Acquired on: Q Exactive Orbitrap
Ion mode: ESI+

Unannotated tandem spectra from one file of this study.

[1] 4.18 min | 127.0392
53.040,3; 55.019,2; 57.034,1; 58.066,1; 67.019,1; 67.055,3; 67.936,1; 69.034,4; 69.071,1; 71.014,1; 71.050,4; 79.055,1; 81.034,11; 81.071,4; 84.081,14; 85.029,1; 85.065,1; 86.061,7; 86.097,1; 95.050,1; 97.029,2; 98.985,1; 99.045,4; 99.081,1; 109.029,10; 109.065,1; 109.102,2; 127.039,100

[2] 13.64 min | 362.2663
300.290,1; 321.258,1; 362.266,100
